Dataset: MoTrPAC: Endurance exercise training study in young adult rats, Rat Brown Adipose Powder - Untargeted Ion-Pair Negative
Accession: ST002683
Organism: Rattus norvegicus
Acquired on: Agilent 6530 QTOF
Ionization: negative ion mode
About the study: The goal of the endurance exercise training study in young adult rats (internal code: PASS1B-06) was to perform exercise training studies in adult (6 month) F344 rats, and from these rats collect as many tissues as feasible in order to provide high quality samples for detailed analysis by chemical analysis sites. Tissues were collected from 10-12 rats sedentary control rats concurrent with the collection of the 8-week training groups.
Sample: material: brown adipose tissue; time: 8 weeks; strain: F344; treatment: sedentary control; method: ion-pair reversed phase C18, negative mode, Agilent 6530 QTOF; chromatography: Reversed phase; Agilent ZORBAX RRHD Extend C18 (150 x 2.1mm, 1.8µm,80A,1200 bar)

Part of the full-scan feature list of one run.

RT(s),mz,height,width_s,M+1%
16,310.203,1.6e4,6,19
17,980.017,6.4e5,3,23
17,982.991,1.2e5,3,20
17,955.971,4.4e4,3,-
17,965.999,2.0e4,3,-
17,957.969,1.6e4,3,-
17,1037.929,1.5e4,3,35
17,1062.017,1.4e4,3,-
17,1155.975,1.0e4,5,-
62,201.025,2.7e4,5,-
62,627.010,2.0e4,6,-
63,469.027,1.0e5,5,-
63,545.009,1.6e4,6,-
66,1056.919,4.6e4,5,-
66,974.914,4.3e4,6,32
66,1041.948,2.6e4,5,-
66,1058.922,2.2e4,5,33
67,141.020,3.8e5,7,5
67,1138.925,4.3e4,6,36
67,1123.953,2.3e4,8,-
68,59.015,5.9e4,11,-
70,1132.966,1.1e4,5,-
71,156.992,2.2e4,5,-
71,127.002,1.1e4,4,-
72,217.004,1.6e4,5,-
73,220.119,1.1e5,4,-
73,542.330,9.2e4,4,-
73,146.083,4.0e4,4,-
74,316.117,9.1e4,5,13
74,145.063,8.7e4,4,7
74,179.056,4.4e4,4,11
74,242.080,4.0e4,6,8
74,477.223,3.3e4,4,-
74,104.036,2.2e4,3,-
74,239.078,1.7e4,4,-
74,331.128,1.5e4,3,-
74,131.046,1.5e4,3,-
75,410.128,9.3e4,3,15
75,667.231,4.3e4,3,26
75,638.213,4.3e4,4,-
